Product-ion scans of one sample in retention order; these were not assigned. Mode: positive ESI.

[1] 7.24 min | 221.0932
m/z | abundance (%)
105.080 | 4.1
129.082 | 3.4
143.130 | 7.2
147.101 | 5.4
150.964 | 5.1
157.104 | 3.6
159.030 | 4.5
161.128 | 19.1
163.095 | 12.7
165.140 | 11.1
175.125 | 13.5
177.107 | 17.4
179.109 | 15.1
179.908 | 5.2
189.011 | 5.2
193.114 | 16.7
203.160 | 100.0

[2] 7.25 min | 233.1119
m/z | abundance (%)
91.053 | 7.1
117.069 | 5.2
129.068 | 9.9
155.084 | 5.6
163.073 | 4.2
169.870 | 6.3
187.880 | 10.3
192.885 | 4.1
193.019 | 5.2
197.876 | 4.3
205.098 | 16.9
210.896 | 26.6
215.082 | 4.4
215.140 | 5.5
215.175 | 2.7
218.070 | 3.9
220.892 | 5.4
233.110 | 100.0

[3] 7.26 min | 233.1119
m/z | abundance (%)
107.062 | 5.3
129.114 | 15.2
166.939 | 11.9
169.175 | 5.0
171.095 | 7.7
173.003 | 6.7
176.995 | 6.5
187.097 | 4.6
188.954 | 6.2
191.051 | 9.0
192.141 | 5.2
197.192 | 8.4
198.142 | 6.7
201.114 | 5.1
203.017 | 4.4
204.968 | 28.2
215.049 | 100.0
216.078 | 12.1

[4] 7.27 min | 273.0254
m/z | abundance (%)
97.004 | 2.1
105.032 | 2.5
112.998 | 7.1
116.966 | 2.9
129.008 | 2.6
133.039 | 2.7
147.019 | 10.0
149.034 | 5.4
151.073 | 2.1
159.078 | 3.2
161.034 | 100.0
165.029 | 4.7
169.008 | 2.8
177.029 | 6.1
179.044 | 33.5
185.125 | 2.1
273.025 | 65.6

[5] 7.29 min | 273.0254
m/z | abundance (%)
97.044 | 6.8
143.108 | 3.0
147.069 | 7.2
159.079 | 24.9
160.996 | 100.0
169.008 | 3.4
177.042 | 6.5
179.039 | 17.9
185.140 | 7.9
201.072 | 4.1
203.037 | 3.1
213.029 | 4.9
215.101 | 5.5
227.184 | 3.0
237.223 | 4.5
240.978 | 5.9
245.130 | 9.2
255.204 | 58.6

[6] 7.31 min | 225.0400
m/z | abundance (%)
105.032 | 100.0
106.035 | 59.3
107.040 | 6.7
121.063 | 4.0
123.115 | 2.8
131.048 | 2.9
145.063 | 4.0
146.066 | 7.8
147.042 | 12.1
165.052 | 8.9
166.955 | 6.4
179.083 | 4.1
197.093 | 6.9
206.102 | 4.8
207.077 | 14.7
207.147 | 2.8
209.025 | 12.7
211.005 | 6.8

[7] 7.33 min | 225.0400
m/z | abundance (%)
105.032 | 14.5
106.081 | 2.8
109.056 | 4.0
111.114 | 4.0
123.022 | 5.0
141.170 | 3.7
147.137 | 3.1
149.132 | 3.1
151.118 | 2.7
155.106 | 3.3
163.083 | 2.8
167.089 | 2.9
179.199 | 17.5
189.019 | 25.7
197.184 | 7.6
206.063 | 3.9
207.150 | 100.0
208.985 | 44.2

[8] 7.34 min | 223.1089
m/z | abundance (%)
105.032 | 100.0
117.069 | 3.3
145.063 | 10.1
205.099 | 7.1
207.029 | 5.9
209.009 | 3.5
223.109 | 63.5

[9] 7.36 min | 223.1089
m/z | abundance (%)
105.026 | 37.6
145.012 | 24.1
177.022 | 13.6
181.077 | 2.1
205.084 | 28.7
206.174 | 2.1
206.995 | 100.0
209.039 | 5.1

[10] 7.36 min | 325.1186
m/z | abundance (%)
91.053 | 2.2
105.032 | 100.0
233.161 | 3.2
265.001 | 3.4
265.985 | 8.3
278.810 | 8.6
288.805 | 4.7
301.826 | 7.8
311.820 | 2.2
325.115 | 19.8

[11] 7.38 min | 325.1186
m/z | abundance (%)
104.999 | 100.0
247.274 | 3.1
265.127 | 7.7
265.938 | 2.0
267.143 | 2.6
279.210 | 2.7
283.819 | 2.6
289.203 | 3.9
293.159 | 8.1
297.237 | 4.6
306.271 | 2.5
307.156 | 38.9
308.192 | 11.1

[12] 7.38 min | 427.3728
m/z | abundance (%)
99.115 | 2.4
101.058 | 53.4
105.045 | 2.6
111.043 | 100.0
129.053 | 70.2
136.060 | 11.7
147.063 | 5.8
217.055 | 2.4
225.862 | 2.6
253.019 | 2.7
269.206 | 6.3
296.850 | 2.6
318.853 | 8.6

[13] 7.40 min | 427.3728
m/z | abundance (%)
111.063 | 4.0
128.947 | 13.0
141.116 | 2.0
269.109 | 100.0
287.245 | 21.5
297.965 | 2.9
367.189 | 2.6
369.327 | 2.8
409.182 | 5.1
410.095 | 5.7

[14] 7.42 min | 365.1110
m/z | abundance (%)
105.032 | 14.5
105.069 | 10.6
146.980 | 57.9
155.044 | 9.6
164.990 | 19.0
185.039 | 9.6
203.051 | 20.1
217.996 | 9.7
219.079 | 20.6
219.171 | 8.3
221.055 | 7.1
227.922 | 9.2
247.066 | 16.1
259.825 | 7.6
265.077 | 76.0
307.269 | 11.4
321.136 | 10.5
365.106 | 100.0

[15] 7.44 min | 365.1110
m/z | abundance (%)
147.061 | 5.9
179.112 | 4.4
219.084 | 5.5
246.990 | 26.7
249.284 | 7.7
279.264 | 3.7
281.270 | 6.3
301.994 | 4.8
303.291 | 5.1
305.180 | 30.9
306.008 | 5.1
307.196 | 5.1
323.379 | 4.1
324.146 | 8.9
333.197 | 6.3
337.350 | 5.0
347.241 | 100.0
348.269 | 14.2

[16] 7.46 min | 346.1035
m/z | abundance (%)
179.022 | 2.4
210.071 | 2.4
225.151 | 6.7
226.079 | 14.9
238.026 | 4.3
244.101 | 2.2
285.263 | 2.0
286.048 | 5.4
287.036 | 5.3
288.095 | 4.3
300.051 | 2.9
301.129 | 3.0
302.027 | 7.6
304.133 | 4.6
310.136 | 3.2
311.126 | 3.1
328.035 | 100.0
329.135 | 25.6

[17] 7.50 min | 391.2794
m/z | abundance (%)
71.098 | 4.6
113.055 | 27.2
148.947 | 85.2
166.938 | 19.5
261.014 | 21.9
279.070 | 100.0
333.098 | 2.2
373.126 | 5.5

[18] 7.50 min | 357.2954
m/z | abundance (%)
105.032 | 8.2
115.038 | 9.1
227.922 | 5.7
237.087 | 2.2
267.964 | 38.5
298.843 | 5.7
316.854 | 100.0
317.857 | 4.9
326.849 | 22.5
340.130 | 2.3
343.077 | 2.7

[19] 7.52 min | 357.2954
m/z | abundance (%)
113.147 | 12.5
115.033 | 47.9
132.986 | 20.6
227.124 | 20.1
235.065 | 2.7
237.135 | 4.1
245.093 | 100.0
265.160 | 2.7
297.013 | 11.4
298.112 | 5.1
299.114 | 3.3
310.951 | 2.6
312.174 | 2.6
326.166 | 2.9
335.226 | 2.8
339.119 | 56.2
340.117 | 43.1
341.020 | 8.0

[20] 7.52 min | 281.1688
m/z | abundance (%)
91.053 | 4.5
95.085 | 2.4
104.991 | 2.3
105.032 | 33.4
109.100 | 2.1
119.084 | 3.4
121.099 | 1.5
147.042 | 2.3
161.057 | 1.8
182.115 | 1.5
221.094 | 2.7
235.203 | 1.3
245.092 | 3.5
249.087 | 7.4
263.104 | 3.8
263.196 | 4.1
264.192 | 4.4
281.168 | 100.0

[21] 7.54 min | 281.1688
m/z | abundance (%)
105.076 | 3.0
123.101 | 2.2
151.098 | 2.5
159.119 | 6.1
163.066 | 4.8
165.053 | 2.3
217.065 | 3.3
221.120 | 4.2
223.167 | 2.9
235.148 | 4.8
245.113 | 14.5
249.034 | 69.3
263.133 | 100.0
264.147 | 4.2

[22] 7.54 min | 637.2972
m/z | abundance (%)
114.036 | 2.9
122.995 | 3.4
144.191 | 2.9
179.038 | 2.7
283.808 | 3.5
293.771 | 2.9
337.018 | 5.5
337.929 | 2.8
374.996 | 2.9
393.081 | 13.4
525.172 | 34.4
553.336 | 3.4
581.234 | 100.0
637.288 | 13.7

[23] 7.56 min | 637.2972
m/z | abundance (%)
525.333 | 3.1
540.698 | 2.1
543.342 | 3.0
553.042 | 2.5
576.239 | 3.1
577.286 | 3.1
579.689 | 3.2
581.370 | 100.0
593.133 | 6.1
605.926 | 2.2
619.233 | 10.9
620.327 | 3.3
629.246 | 5.1

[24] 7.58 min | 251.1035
m/z | abundance (%)
123.134 | 4.8
129.091 | 5.7
131.125 | 18.2
135.133 | 6.4
145.094 | 70.7
174.972 | 39.6
177.121 | 5.8
181.191 | 6.2
191.125 | 5.4
195.166 | 9.4
205.258 | 5.7
207.175 | 5.4
209.154 | 4.6
215.123 | 25.8
219.109 | 7.5
223.163 | 10.4
233.110 | 100.0
234.059 | 11.9

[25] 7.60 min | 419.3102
m/z | abundance (%)
127.093 | 54.6
148.972 | 11.5
239.035 | 4.9
275.072 | 100.0
293.093 | 51.8
302.936 | 5.0
334.923 | 3.9
345.352 | 6.7
359.139 | 8.9
360.066 | 9.0
361.040 | 9.5
375.150 | 8.3
384.323 | 7.6
386.793 | 3.6
391.952 | 16.4
401.282 | 29.8
402.264 | 24.8
410.071 | 3.8

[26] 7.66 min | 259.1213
m/z | abundance (%)
105.068 | 3.8
129.086 | 4.2
147.090 | 23.0
161.059 | 16.1
173.032 | 6.2
179.000 | 4.7
198.164 | 4.3
199.191 | 7.4
203.129 | 19.6
207.266 | 4.3
217.167 | 4.3
223.118 | 10.8
227.186 | 100.0
229.167 | 9.7
231.185 | 7.1
232.026 | 4.1
241.069 | 65.0
242.288 | 28.1

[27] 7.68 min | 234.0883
m/z | abundance (%)
105.043 | 22.8
112.944 | 3.5
121.020 | 3.6
135.179 | 3.1
137.103 | 6.7
141.055 | 2.8
157.107 | 3.5
161.060 | 5.8
179.112 | 5.4
191.089 | 10.3
193.054 | 100.0
193.768 | 5.4
194.977 | 3.6
199.172 | 2.7
206.201 | 2.6
207.248 | 9.2
217.162 | 76.8
218.076 | 3.6

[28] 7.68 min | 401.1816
m/z | abundance (%)
95.872 | 16.7
125.094 | 18.1
127.073 | 18.5
129.053 | 25.2
142.945 | 20.5
183.100 | 20.2
196.021 | 19.7
201.109 | 42.1
255.011 | 29.8
327.099 | 29.3
361.959 | 71.4
383.323 | 66.5
386.153 | 100.0
390.795 | 18.8

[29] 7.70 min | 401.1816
m/z | abundance (%)
221.164 | 6.3
271.265 | 7.2
281.202 | 6.6
285.263 | 8.1
298.055 | 5.6
299.208 | 9.9
301.149 | 11.6
312.360 | 7.2
327.231 | 22.5
341.220 | 28.8
343.257 | 6.8
345.134 | 5.7
355.103 | 11.4
365.451 | 13.8
383.178 | 100.0
384.082 | 15.2
392.042 | 6.4
392.698 | 11.3

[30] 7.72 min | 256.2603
m/z | abundance (%)
105.051 | 3.6
130.099 | 4.1
161.037 | 9.9
193.042 | 5.3
196.029 | 21.8
198.209 | 6.5
200.116 | 6.8
214.133 | 18.0
215.122 | 4.7
215.995 | 4.8
220.183 | 20.4
221.137 | 15.4
224.230 | 10.9
238.163 | 100.0
239.120 | 91.4
240.005 | 93.1
240.998 | 3.9
242.147 | 4.9

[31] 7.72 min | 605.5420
m/z | abundance (%)
93.069 | 4.4
95.084 | 52.9
97.100 | 21.0
107.084 | 5.0
109.100 | 28.9
111.115 | 16.2
121.099 | 17.4
123.115 | 16.7
135.115 | 15.5
137.130 | 7.9
149.130 | 9.9
151.146 | 3.7
163.144 | 3.6
165.162 | 4.9
247.237 | 11.2
265.248 | 21.1
267.263 | 10.0
605.542 | 100.0

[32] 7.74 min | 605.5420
m/z | abundance (%)
247.246 | 12.6
265.328 | 37.7
267.267 | 13.7
323.164 | 15.5
397.282 | 12.2
494.161 | 12.1
531.396 | 17.1
543.019 | 13.7
544.242 | 13.5
545.291 | 40.4
547.345 | 15.4
560.750 | 15.5
569.736 | 18.5
570.359 | 13.2
574.042 | 12.9
576.000 | 12.3
587.235 | 100.0
588.299 | 50.8

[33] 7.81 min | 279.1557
m/z | abundance (%)
95.084 | 17.8
105.032 | 31.5
109.099 | 13.4
117.069 | 7.5
123.115 | 9.8
149.021 | 30.0
159.041 | 22.7
173.990 | 9.3
174.996 | 17.8
179.033 | 11.5
243.208 | 8.4
255.909 | 9.6
261.084 | 9.9
261.124 | 11.0
261.180 | 8.7
261.217 | 26.0
262.106 | 100.0
279.158 | 21.9

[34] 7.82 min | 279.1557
m/z | abundance (%)
105.114 | 5.5
148.966 | 31.2
157.013 | 6.6
159.014 | 8.0
167.043 | 15.0
175.092 | 7.0
195.227 | 7.0
201.032 | 7.9
205.123 | 65.9
219.063 | 12.3
221.274 | 5.2
233.182 | 20.1
237.109 | 5.8
243.155 | 12.5
247.131 | 5.5
251.255 | 16.2
261.116 | 100.0
262.149 | 41.1

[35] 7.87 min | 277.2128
m/z | abundance (%)
135.074 | 10.0
149.054 | 7.0
157.034 | 7.3
159.080 | 9.8
173.024 | 6.3
203.039 | 29.1
205.051 | 8.6
217.039 | 5.2
219.004 | 9.1
221.115 | 7.8
231.132 | 48.8
234.072 | 7.3
235.146 | 7.5
241.151 | 21.4
245.193 | 9.9
249.213 | 100.0
259.188 | 58.6
260.166 | 6.3

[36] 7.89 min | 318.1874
m/z | abundance (%)
113.054 | 8.3
150.090 | 5.8
154.091 | 6.1
156.184 | 6.9
167.116 | 7.3
187.140 | 12.2
206.197 | 6.1
208.976 | 23.7
220.032 | 8.2
255.151 | 8.3
259.028 | 13.4
262.268 | 14.6
271.035 | 12.8
273.182 | 7.0
276.848 | 6.5
289.096 | 6.5
300.228 | 63.8
301.178 | 100.0

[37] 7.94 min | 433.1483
m/z | abundance (%)
158.944 | 2.1
208.955 | 5.6
210.832 | 10.0
215.075 | 6.8
222.952 | 4.3
227.018 | 2.2
244.997 | 8.6
279.076 | 17.3
318.900 | 8.1
320.907 | 100.0
322.088 | 2.8
322.891 | 58.2
335.159 | 13.1
377.074 | 65.1
415.141 | 3.7
416.250 | 2.8

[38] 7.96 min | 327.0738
m/z | abundance (%)
105.091 | 8.9
105.959 | 3.4
174.988 | 5.9
205.099 | 2.8
207.083 | 11.6
221.107 | 4.9
223.025 | 2.8
249.095 | 2.3
250.020 | 2.3
250.934 | 100.0
253.148 | 2.2
267.093 | 8.4
269.139 | 2.0
281.038 | 2.7
295.112 | 2.9
309.121 | 20.1
310.104 | 3.0

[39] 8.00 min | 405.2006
m/z | abundance (%)
212.210 | 2.3
275.054 | 2.1
285.071 | 2.1
292.982 | 2.1
299.181 | 3.5
304.828 | 2.2
327.083 | 100.0
333.080 | 2.0
343.103 | 5.0
345.148 | 45.4
347.159 | 2.2
359.906 | 4.1
362.992 | 2.7
369.261 | 6.8
373.153 | 2.2
378.044 | 3.3
387.191 | 23.0
388.266 | 10.5

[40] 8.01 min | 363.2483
m/z | abundance (%)
99.908 | 10.4
99.957 | 7.3
105.032 | 16.0
110.004 | 8.3
149.021 | 100.0
158.155 | 8.2
205.139 | 8.4
236.103 | 44.7
239.937 | 8.3
271.960 | 45.7
286.175 | 8.5
294.127 | 7.9
322.848 | 99.7
323.861 | 10.5
332.842 | 23.9
363.246 | 24.2

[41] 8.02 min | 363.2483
m/z | abundance (%)
99.110 | 31.9
148.946 | 14.8
222.890 | 2.9
235.989 | 5.1
247.139 | 100.0
259.078 | 2.8
265.113 | 17.5
281.142 | 2.9
291.175 | 4.1
301.037 | 2.9
303.126 | 8.9
304.117 | 3.7
305.036 | 3.3
318.846 | 4.7
331.194 | 2.9
345.148 | 41.8
346.193 | 7.9
355.245 | 4.7

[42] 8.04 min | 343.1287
m/z | abundance (%)
105.032 | 100.0
106.035 | 12.8
121.027 | 16.0
138.990 | 2.9
143.008 | 2.4
207.114 | 2.5
219.112 | 2.5
221.092 | 12.8
222.094 | 2.2
223.072 | 4.9
223.107 | 3.1
240.229 | 13.9
265.937 | 4.2
287.100 | 3.2
297.160 | 3.6
315.171 | 12.4
320.850 | 8.1
325.117 | 3.3

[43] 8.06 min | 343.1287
m/z | abundance (%)
104.989 | 14.1
221.031 | 46.2
223.134 | 3.6
240.249 | 6.1
243.044 | 4.5
283.170 | 2.6
287.082 | 2.7
297.140 | 3.7
325.057 | 100.0
326.149 | 21.0

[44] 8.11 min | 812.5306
m/z | abundance (%)
207.943 | 99.8
454.303 | 9.2
529.634 | 5.7
530.431 | 6.3
605.676 | 59.9
627.557 | 67.2
645.478 | 11.6
713.466 | 6.1
714.674 | 40.9
718.208 | 7.5
724.295 | 11.8
725.715 | 100.0
752.783 | 5.8
754.279 | 7.3
756.314 | 6.6
776.384 | 8.0
777.289 | 11.6
794.392 | 23.2

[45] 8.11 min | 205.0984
m/z | abundance (%)
121.099 | 0.8
135.115 | 0.6
138.991 | 1.7
140.989 | 0.6
148.110 | 0.5
149.130 | 0.5
159.114 | 0.7
163.002 | 0.6
187.109 | 0.9
190.075 | 5.8
202.075 | 0.7
203.083 | 7.6
205.098 | 100.0

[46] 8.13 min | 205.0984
m/z | abundance (%)
132.901 | 2.2
138.887 | 5.2
143.050 | 3.7
144.104 | 4.2
145.106 | 20.3
149.116 | 13.4
162.146 | 4.4
163.015 | 22.7
164.012 | 25.4
169.156 | 2.1
175.034 | 3.4
177.200 | 4.7
187.112 | 100.0
187.951 | 27.4
200.952 | 3.0
202.107 | 33.3
203.162 | 6.1

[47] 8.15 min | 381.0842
m/z | abundance (%)
261.030 | 8.7
264.083 | 3.3
303.378 | 3.6
305.200 | 5.9
321.103 | 21.8
323.185 | 8.5
325.322 | 8.8
335.078 | 6.4
336.192 | 4.2
338.903 | 7.5
339.827 | 3.9
345.272 | 8.0
346.154 | 7.0
349.106 | 10.1
353.292 | 3.9
362.246 | 9.9
363.182 | 100.0
364.092 | 16.0

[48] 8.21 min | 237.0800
m/z | abundance (%)
105.032 | 18.0
116.966 | 81.2
117.068 | 5.6
134.977 | 10.9
152.987 | 2.7
195.033 | 100.0
209.093 | 2.4
219.077 | 2.9
219.114 | 10.9
227.922 | 6.9

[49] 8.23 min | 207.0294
m/z | abundance (%)
91.053 | 55.3
129.068 | 45.0
140.989 | 3.8
146.980 | 5.0
164.927 | 4.9
165.111 | 5.5
178.075 | 3.7
179.083 | 12.9
189.125 | 3.1
189.161 | 8.8
192.977 | 3.8
204.087 | 3.1
207.030 | 100.0

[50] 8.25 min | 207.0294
m/z | abundance (%)
90.956 | 14.0
109.139 | 5.6
111.080 | 4.3
129.039 | 42.5
133.094 | 4.7
149.187 | 4.0
150.095 | 4.9
163.159 | 4.0
165.047 | 7.1
171.148 | 6.0
177.060 | 6.0
179.165 | 14.5
189.080 | 100.0
193.119 | 26.8
202.198 | 3.5
203.162 | 8.2
204.127 | 11.6
205.159 | 10.1

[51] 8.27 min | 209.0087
m/z | abundance (%)
98.983 | 9.6
103.053 | 7.4
105.032 | 7.2
115.053 | 6.7
120.980 | 37.7
131.047 | 55.5
135.115 | 6.5
138.991 | 100.0
148.986 | 17.0
149.131 | 9.3
151.027 | 7.7
169.869 | 10.1
173.130 | 5.1
181.098 | 8.0
187.880 | 24.8
191.140 | 14.8
191.176 | 10.6
197.875 | 5.6

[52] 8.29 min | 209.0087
m/z | abundance (%)
117.153 | 3.1
123.134 | 6.0
130.024 | 6.6
135.117 | 11.1
137.022 | 3.1
149.197 | 13.9
151.164 | 13.2
153.166 | 4.0
163.105 | 14.0
165.159 | 5.3
167.164 | 3.3
168.014 | 10.4
173.121 | 4.1
177.174 | 3.7
191.031 | 100.0
191.812 | 8.9
193.018 | 7.8
194.801 | 7.9

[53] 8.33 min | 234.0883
m/z | abundance (%)
95.085 | 7.9
99.124 | 9.9
105.123 | 20.5
116.964 | 12.3
137.852 | 23.8
148.160 | 14.8
149.030 | 10.0
162.082 | 21.2
174.077 | 14.9
193.067 | 30.1
206.128 | 3.6
209.975 | 5.1
216.097 | 100.0
217.200 | 54.1
217.835 | 18.9

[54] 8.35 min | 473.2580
m/z | abundance (%)
269.098 | 10.8
329.297 | 13.6
345.387 | 10.3
375.089 | 9.4
383.181 | 12.5
399.232 | 14.3
410.032 | 11.9
413.172 | 30.3
415.235 | 77.2
427.233 | 9.7
429.049 | 24.0
430.257 | 21.5
431.499 | 14.1
443.394 | 9.3
455.136 | 100.0
456.182 | 25.1
464.149 | 9.2
464.939 | 11.4

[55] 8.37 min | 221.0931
m/z | abundance (%)
81.035 | 4.5
105.102 | 13.4
121.143 | 6.6
139.061 | 16.1
142.925 | 23.8
161.098 | 6.2
163.017 | 31.5
164.809 | 4.3
175.074 | 13.9
179.123 | 16.2
180.012 | 33.4
185.029 | 17.0
192.098 | 10.2
193.105 | 30.6
203.104 | 100.0
204.073 | 8.1

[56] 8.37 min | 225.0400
m/z | abundance (%)
95.084 | 4.1
100.110 | 4.3
105.032 | 100.0
106.035 | 5.7
109.100 | 5.3
131.047 | 14.9
147.042 | 18.3
147.078 | 4.4
165.052 | 11.3
166.955 | 16.2
179.083 | 10.1
179.177 | 6.2
189.160 | 4.3
197.093 | 13.1
207.077 | 24.4
207.171 | 13.9
209.025 | 13.4
211.004 | 7.9

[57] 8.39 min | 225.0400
m/z | abundance (%)
105.079 | 19.4
137.130 | 3.4
149.034 | 3.2
161.117 | 4.3
165.125 | 8.3
167.218 | 4.7
169.090 | 2.8
183.094 | 2.1
189.137 | 9.7
197.164 | 6.9
207.173 | 100.0
208.211 | 4.1
209.078 | 32.2

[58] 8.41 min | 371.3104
m/z | abundance (%)
101.058 | 10.7
105.032 | 13.3
111.043 | 31.3
116.966 | 12.9
117.068 | 5.8
129.053 | 31.1
147.063 | 6.7
171.003 | 10.4
195.033 | 100.0
236.103 | 10.2
252.099 | 9.7
268.259 | 40.5
269.126 | 40.7
285.006 | 8.9
310.993 | 6.8
329.003 | 10.4
355.066 | 10.4
361.956 | 8.3

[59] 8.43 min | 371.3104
m/z | abundance (%)
111.016 | 3.5
128.964 | 27.4
146.960 | 21.6
241.077 | 27.1
249.136 | 2.8
251.223 | 5.7
252.093 | 5.3
259.097 | 100.0
268.242 | 18.4
269.106 | 12.1
271.019 | 25.2
283.214 | 2.6
310.357 | 2.7
311.198 | 2.6
329.028 | 9.0
353.097 | 31.8
354.206 | 11.6
355.049 | 34.0

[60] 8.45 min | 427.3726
m/z | abundance (%)
101.058 | 57.5
111.043 | 100.0
113.993 | 2.4
129.053 | 69.4
136.060 | 12.3
144.090 | 2.7
147.063 | 6.1
186.185 | 2.7
189.989 | 2.5
202.256 | 2.5
210.827 | 2.5
223.107 | 2.4
264.917 | 2.9
269.207 | 5.7
286.132 | 2.8
289.689 | 2.2
318.853 | 8.3
409.220 | 5.4

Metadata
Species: Homo sapiens
MS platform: LTQ Orbitrap Velos
Material: cultured lung cells, lipid extract
Time: 0 h
Method: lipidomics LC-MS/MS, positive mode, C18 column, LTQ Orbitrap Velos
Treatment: mock infection
Extract: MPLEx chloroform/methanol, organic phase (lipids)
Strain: Calu-3
Project: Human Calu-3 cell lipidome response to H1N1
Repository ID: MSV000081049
